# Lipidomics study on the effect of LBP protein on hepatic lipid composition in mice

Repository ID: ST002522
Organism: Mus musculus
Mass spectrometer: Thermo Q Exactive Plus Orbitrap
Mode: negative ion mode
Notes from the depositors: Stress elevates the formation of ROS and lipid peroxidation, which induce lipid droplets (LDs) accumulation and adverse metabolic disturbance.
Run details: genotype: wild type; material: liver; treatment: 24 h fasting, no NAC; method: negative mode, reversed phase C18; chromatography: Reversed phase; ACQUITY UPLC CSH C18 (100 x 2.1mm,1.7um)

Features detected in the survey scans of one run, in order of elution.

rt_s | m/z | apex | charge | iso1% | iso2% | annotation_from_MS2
508 | 744.498 | 1.9e6 | - | - | - |
508 | 745.503 | 1.9e6 | 1 | 37 | 21 | PG 34:2, C40H75O10P [M-H]-
508 | 736.494 | 1.5e6 | 1 | 55 | - | PE 36:5, C41H72NO8P [M-H]-
508 | 485.273 | 1.3e6 | - | - | - |
508 | 786.508 | 1.3e6 | 1 | 53 | - | PE 40:8, C45H74NO8P [M-H]-
508 | 265.148 | 1.2e6 | - | - | - |
508 | 530.270 | 1.2e6 | 1 | 37 | - |
509 | 920.567 | 2.1e7 | 1 | 57 | 18 |
512 | 790.540 | 1.6e7 | 1 | 53 | 14 | C45H77NO8P-
512 | 712.493 | 9.5e6 | 1 | 41 | 11 | PE 34:3, C39H72NO8P [M-H]-
512 | 585.330 | 6.3e6 | 1 | 48 | 20 |
512 | 759.519 | 1.5e6 | 1 | 41 | 15 | PG 35:2, C41H77O10P [M-H]-
515 | 776.546 | 1.3e7 | 1 | 43 | 13 |
515 | 834.529 | 9.0e6 | 1 | 80 | 31 | PS 40:6, C46H78NO10P [M-H]-
515 | 821.535 | 2.1e6 | 1 | 45 | - | C46H78O10P-
516 | 685.482 | 2.2e6 | 1 | 44 | 10 | C38H70O8P-
516 | 231.931 | 1.5e6 | - | - | - |
517 | 1667.112 | 7.0e6 | 1 | 96 | 59 |
517 | 766.541 | 2.3e6 | 1 | 65 | - | C43H77NO8P-
517 | 1773.110 | 1.4e6 | - | - | - |
519 | 885.550 | 4.5e8 | 1 | 54 | 16 |
519 | 826.561 | 3.1e8 | 1 | 50 | 14 |
519 | 1608.121 | 6.2e6 | 1 | 93 | 54 |
519 | 221.387 | 5.1e6 | 2 | 15 | - |
519 | 206.640 | 3.6e6 | 2 | 14 | - |
519 | 221.638 | 2.7e6 | - | - | - |
519 | 221.394 | 2.2e6 | - | - | - |
519 | 206.891 | 1.8e6 | - | - | - |
519 | 206.646 | 1.7e6 | - | - | - |
519 | 221.645 | 1.2e6 | - | - | - |
520 | 1544.069 | 1.3e7 | 1 | 82 | 50 |
520 | 1649.065 | 3.8e6 | 1 | 96 | 49 |
521 | 762.508 | 5.9e8 | 1 | 49 | 13 |
521 | 1526.023 | 1.4e7 | 1 | 97 | 53 |
521 | 911.566 | 3.1e6 | 1 | 49 | - |
522 | 830.497 | 1.5e6 | 1 | 54 | - | C44H74NNaO10P-
524 | 301.222 | 2.3e6 | - | - | - |
524 | 746.514 | 1.1e6 | - | - | - |
525 | 852.576 | 6.6e7 | 1 | 51 | 15 | PC 38:5, C46H82NO8P [M+HCOO]-
525 | 870.550 | 5.8e6 | 1 | 50 | 19 |
525 | 1570.085 | 2.3e6 | 1 | 112 | 56 |
526 | 788.524 | 1.6e8 | 1 | 51 | 14 |
526 | 747.519 | 4.2e7 | 1 | 45 | 11 |
526 | 1552.037 | 1.9e6 | 1 | 93 | 52 |
527 | 580.496 | 3.7e6 | 1 | 36 | - | C35H66NO5-
527 | 878.590 | 1.4e6 | 1 | 73 | - | PC 40:6, C48H84NO8P [M+HCOO]-
528 | 861.550 | 2.1e7 | 1 | 52 | 13 | PI 36:2, C45H83O13P [M-H]-
528 | 1547.089 | 3.6e6 | 1 | 52 | - |
528 | 1520.069 | 2.6e6 | 1 | 116 | 58 |
528 | 1584.122 | 1.3e6 | 1 | 99 | - |
530 | 802.561 | 6.7e8 | 1 | 47 | 13 | PC 34:2, C42H80NO8P [M+HCOO]-
530 | 1560.122 | 2.7e7 | 1 | 95 | 45 |
530 | 200.640 | 7.4e6 | 2 | 14 | - |
530 | 742.539 | 5.4e6 | 1 | 54 | - |
530 | 896.566 | 3.9e6 | 1 | 55 | 20 |
530 | 200.891 | 3.5e6 | - | - | - |
530 | 200.646 | 3.4e6 | 2 | 14 | - |
530 | 200.897 | 1.8e6 | - | - | - |
532 | 766.539 | 1.2e6 | - | - | - |
534 | 797.535 | 3.7e6 | 1 | 48 | - | PG 38:4, C44H79O10P [M-H]-
534 | 744.564 | 1.9e6 | - | - | - |
534 | 794.536 | 1.4e6 | 1 | 41 | - | C44H77NO9P-
534 | 749.580 | 1.0e6 | 1 | 62 | - |
535 | 864.577 | 6.7e6 | 1 | 52 | 15 |
535 | 846.551 | 4.8e6 | 1 | 55 | 20 |
535 | 1586.137 | 2.7e6 | 1 | 103 | 51 |
535 | 814.538 | 1.8e6 | 1 | 50 | - | PE 42:8, C47H78NO8P [M-H]-
536 | 828.577 | 1.0e8 | 1 | 49 | 15 |
536 | 810.529 | 1.1e7 | 1 | 50 | 13 |
536 | 1173.761 | 1.4e6 | - | - | - |
536 | 207.144 | 1.2e6 | - | - | - |
538 | 1496.070 | 5.0e6 | 1 | 85 | 38 |
539 | 738.508 | 3.8e8 | 1 | 46 | 12 |
539 | 1478.023 | 7.1e6 | 1 | 94 | 46 | C82H147N2O16P2-
539 | 1522.085 | 3.2e6 | 1 | 80 | 39 |
539 | 806.497 | 1.8e6 | 1 | 46 | - |
539 | 1221.782 | 1.8e6 | 1 | 58 | - | C74H109O14-
540 | 1175.777 | 3.8e6 | 1 | 85 | 41 |
541 | 872.566 | 2.3e6 | 1 | 48 | - |
541 | 1504.038 | 2.1e6 | 1 | 85 | 47 |
543 | 840.577 | 3.1e6 | 1 | 51 | - |
543 | 776.519 | 1.6e6 | 1 | 43 | - |
543 | 761.583 | 1.0e6 | 1 | 52 | - |
543 | 911.568 | 1.0e6 | 1 | 58 | - | PI 40:5, C49H85O13P [M-H]-
544 | 764.524 | 2.1e8 | 1 | 48 | 13 |
544 | 773.534 | 1.7e7 | 1 | 49 | 13 | PG 36:2, C42H79O10P [M-H]-
544 | 887.566 | 1.5e7 | 1 | 50 | 15 | PI 38:3, C47H85O13P [M-H]-
544 | 606.511 | 3.7e6 | 1 | 35 | - | C37H68NO5-
544 | 1530.054 | 2.7e6 | 1 | 92 | 49 |
544 | 832.512 | 1.6e6 | 1 | 51 | - | C44H76NNaO10P-
545 | 852.576 | 1.4e7 | 1 | 55 | - | PC 38:5, C46H82NO8P [M+HCOO]-
547 | 790.538 | 7.4e6 | 1 | 51 | 16 |
547 | 797.605 | 3.8e6 | 1 | 45 | 14 |
548 | 810.567 | 2.7e6 | 1 | 46 | - |
548 | 831.586 | 1.6e6 | - | - | - |
549 | 1498.084 | 1.5e6 | 1 | 85 | 40 |
551 | 714.508 | 2.9e8 | 1 | 44 | 11 |
551 | 746.514 | 2.4e7 | 1 | 47 | 13 |
551 | 899.566 | 6.4e6 | 1 | 61 | 15 | PI 39:4, C48H85O13P [M-H]-
551 | 1430.023 | 5.4e6 | 1 | 76 | 38 | C78H147N2O16P2-
